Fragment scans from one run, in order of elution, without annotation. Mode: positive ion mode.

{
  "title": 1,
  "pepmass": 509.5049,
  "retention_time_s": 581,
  "ms2": [[142.9379, 85], [253.2656, 22], [254.2467, 100], [255.2493, 16], [271.2706, 13], [281.2965, 14], [282.2802, 83], [283.2837, 22], [299.3028, 15], [509.5059, 85]]
}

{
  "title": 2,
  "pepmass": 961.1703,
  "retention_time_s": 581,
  "ms2": [[447.2926, 3], [792.5984, 6], [793.6110, 4], [957.6766, 11], [958.1841, 13], [958.6229, 5], [958.6916, 17], [959.1837, 14], [959.6628, 26], [961.1679, 100]]
}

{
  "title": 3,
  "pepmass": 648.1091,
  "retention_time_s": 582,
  "ms2": [[81.0298, 6], [101.0688, 6], [186.1233, 7], [215.1460, 6], [337.1040, 70], [338.1057, 12], [361.2365, 8], [645.4850, 8], [646.4297, 7], [648.1104, 100]]
}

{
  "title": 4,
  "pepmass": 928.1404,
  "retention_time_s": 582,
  "ms2": [[81.0299, 11], [87.0424, 91], [99.0806, 11], [853.5773, 16], [907.6146, 28], [908.1232, 44], [908.6240, 21], [925.6555, 20], [926.1547, 24], [928.1446, 100]]
}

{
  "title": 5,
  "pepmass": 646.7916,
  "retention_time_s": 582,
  "ms2": [[99.0806, 14], [157.1045, 17], [233.1720, 17], [247.8298, 14], [302.2112, 14], [337.1055, 100], [361.2323, 18], [608.4241, 22], [643.5013, 23], [644.4984, 19]]
}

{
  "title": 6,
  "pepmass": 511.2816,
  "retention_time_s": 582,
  "ms2": [[142.9380, 100], [226.2160, 12], [254.2475, 44], [281.2932, 11], [282.2793, 49], [283.2841, 14], [310.3119, 11], [508.5818, 14], [509.5054, 50], [509.5781, 9]]
}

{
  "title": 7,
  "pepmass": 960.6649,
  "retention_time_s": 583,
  "ms2": [[87.0424, 3], [621.4094, 3], [679.4595, 2], [737.5089, 3], [956.7170, 3], [957.2114, 3], [957.6754, 7], [958.1898, 20], [958.6860, 22], [960.6695, 100]]
}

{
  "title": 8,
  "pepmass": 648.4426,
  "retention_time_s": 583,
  "ms2": [[117.0900, 10], [186.1249, 8], [233.1730, 6], [267.1736, 6], [337.1040, 68], [338.1058, 9], [608.4118, 10], [645.5131, 8], [646.4341, 7], [648.4434, 100]]
}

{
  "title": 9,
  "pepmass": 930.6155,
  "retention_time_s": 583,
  "ms2": [[87.0426, 16], [117.0901, 5], [878.6056, 3], [907.6133, 9], [908.1264, 8], [908.6176, 5], [927.6332, 3], [928.1469, 19], [928.6432, 36], [930.6176, 100]]
}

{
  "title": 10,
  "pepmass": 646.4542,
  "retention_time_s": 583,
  "ms2": [[101.0717, 21], [117.0908, 44], [215.1386, 29], [244.1650, 33], [337.1033, 100], [389.2536, 34], [447.2911, 40], [563.3798, 23], [608.4102, 23], [643.4897, 20]]
}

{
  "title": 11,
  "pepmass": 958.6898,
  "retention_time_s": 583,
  "ms2": [[99.0811, 17], [117.0891, 28], [175.1327, 17], [563.3751, 21], [679.4586, 21], [795.5405, 21], [853.5811, 15], [955.7191, 15], [956.7070, 21], [958.6906, 100]]
}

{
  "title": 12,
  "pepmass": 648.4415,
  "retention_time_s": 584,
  "ms2": [[81.0294, 4], [101.0694, 4], [117.0898, 7], [186.1232, 4], [267.1783, 5], [337.1036, 36], [338.1093, 7], [389.2506, 4], [563.3749, 5], [648.4410, 100]]
}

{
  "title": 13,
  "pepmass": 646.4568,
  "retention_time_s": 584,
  "ms2": [[81.0308, 30], [117.0893, 69], [175.1317, 45], [215.1497, 29], [233.1746, 43], [337.1028, 100], [389.2520, 37], [525.3532, 29], [563.3701, 40], [646.4522, 39]]
}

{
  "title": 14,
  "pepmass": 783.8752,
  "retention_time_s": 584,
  "ms2": [[87.0428, 10], [99.0797, 8], [117.0896, 8], [233.1744, 7], [273.1841, 7], [447.2947, 8], [781.5433, 15], [781.8902, 17], [782.2288, 26], [783.8712, 100]]
}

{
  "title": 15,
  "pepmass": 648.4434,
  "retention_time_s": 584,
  "ms2": [[99.0798, 4], [117.0889, 5], [175.1317, 4], [186.1232, 4], [247.8272, 4], [337.1033, 29], [338.1065, 4], [563.3760, 4], [646.4543, 4], [648.4426, 100]]
}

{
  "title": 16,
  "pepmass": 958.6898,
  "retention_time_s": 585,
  "ms2": [[175.1327, 14], [389.2505, 12], [505.3326, 15], [563.3800, 17], [621.4200, 20], [679.4631, 20], [795.5446, 13], [853.5912, 15], [956.2195, 12], [958.6912, 100]]
}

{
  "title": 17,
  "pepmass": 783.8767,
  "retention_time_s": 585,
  "ms2": [[87.0424, 8], [157.1206, 6], [679.4536, 6], [737.5007, 5], [780.2346, 5], [781.1984, 12], [781.5426, 12], [781.8823, 20], [782.2208, 28], [783.8738, 100]]
}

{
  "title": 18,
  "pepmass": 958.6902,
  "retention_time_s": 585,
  "ms2": [[117.0896, 10], [563.3750, 10], [621.4156, 13], [679.4641, 13], [737.4966, 14], [795.5465, 12], [853.5883, 11], [955.7213, 13], [956.7247, 10], [958.6916, 100]]
}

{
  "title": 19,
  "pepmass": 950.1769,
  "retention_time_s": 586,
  "ms2": [[115.0733, 32], [117.0897, 67], [175.1334, 49], [233.1738, 39], [273.1866, 35], [679.4628, 41], [737.5012, 43], [945.6431, 52], [946.1469, 100], [946.6534, 71]]
}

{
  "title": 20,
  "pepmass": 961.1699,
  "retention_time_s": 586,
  "ms2": [[117.0897, 2], [563.3749, 2], [621.4183, 2], [679.4617, 3], [795.5430, 2], [958.1923, 15], [958.6925, 18], [959.1978, 10], [959.6630, 9], [961.1702, 100]]
}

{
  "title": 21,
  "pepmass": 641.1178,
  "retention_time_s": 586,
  "ms2": [[81.0289, 78], [117.0899, 96], [247.8311, 100], [359.2197, 75], [380.2487, 90], [389.2503, 71], [438.2870, 76], [447.2926, 82], [638.0906, 99], [638.4328, 80]]
}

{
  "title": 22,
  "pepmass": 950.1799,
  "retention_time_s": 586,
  "ms2": [[117.0893, 60], [175.1335, 53], [244.1654, 41], [273.1843, 48], [302.2067, 44], [563.3838, 37], [621.4211, 42], [737.4984, 36], [946.1447, 100], [946.6542, 71]]
}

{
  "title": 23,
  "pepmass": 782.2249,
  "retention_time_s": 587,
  "ms2": [[87.0425, 21], [117.0887, 26], [305.8755, 19], [409.2686, 23], [447.2872, 21], [563.3818, 25], [583.3992, 23], [679.4635, 24], [737.4965, 20], [782.2233, 100]]
}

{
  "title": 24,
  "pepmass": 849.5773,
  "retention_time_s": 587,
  "ms2": [[157.1225, 18], [678.5119, 9], [826.5706, 11], [827.0743, 12], [827.5739, 10], [845.5824, 11], [846.5905, 12], [847.1032, 33], [847.6013, 40], [849.5748, 100]]
}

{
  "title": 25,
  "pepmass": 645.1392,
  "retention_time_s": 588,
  "ms2": [[81.0311, 60], [117.0891, 100], [247.8306, 64], [273.1854, 66], [438.2903, 88], [447.2936, 84], [467.3099, 63], [563.3773, 75], [621.4213, 69], [643.4961, 72]]
}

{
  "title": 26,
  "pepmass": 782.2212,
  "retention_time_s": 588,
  "ms2": [[117.0919, 34], [233.1699, 25], [438.2903, 25], [447.2913, 26], [467.3119, 25], [554.3679, 23], [737.5027, 52], [779.5323, 32], [780.5662, 30], [782.2232, 100]]
}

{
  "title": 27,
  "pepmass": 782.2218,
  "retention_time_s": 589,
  "ms2": [[87.0432, 17], [117.0897, 26], [175.1308, 19], [233.1744, 19], [496.3298, 27], [525.3528, 16], [779.5184, 24], [780.2267, 16], [780.5652, 27], [782.2215, 100]]
}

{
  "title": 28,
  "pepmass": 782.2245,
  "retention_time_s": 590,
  "ms2": [[99.0801, 27], [101.0940, 20], [117.0885, 24], [157.1211, 25], [175.1315, 28], [325.2219, 22], [679.4642, 25], [779.5465, 25], [779.5976, 18], [782.2217, 100]]
}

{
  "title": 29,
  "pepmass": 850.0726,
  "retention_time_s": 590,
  "ms2": [[99.0785, 8], [157.1199, 13], [678.5096, 20], [679.5183, 16], [826.5765, 12], [827.0744, 8], [847.0924, 24], [847.6006, 30], [848.1075, 10], [850.0771, 100]]
}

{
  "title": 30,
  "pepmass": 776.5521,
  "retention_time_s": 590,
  "ms2": [[101.0937, 89], [117.0899, 96], [175.1330, 91], [233.1759, 84], [438.2857, 100], [438.7901, 61], [447.2933, 83], [467.3132, 89], [496.3324, 93], [737.5074, 75]]
}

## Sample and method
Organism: Homo sapiens
Mass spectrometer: maXis
Study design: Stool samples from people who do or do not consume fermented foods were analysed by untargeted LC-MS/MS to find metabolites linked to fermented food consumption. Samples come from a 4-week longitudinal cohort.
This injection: material: feces
Dataset: Danone fermentation study
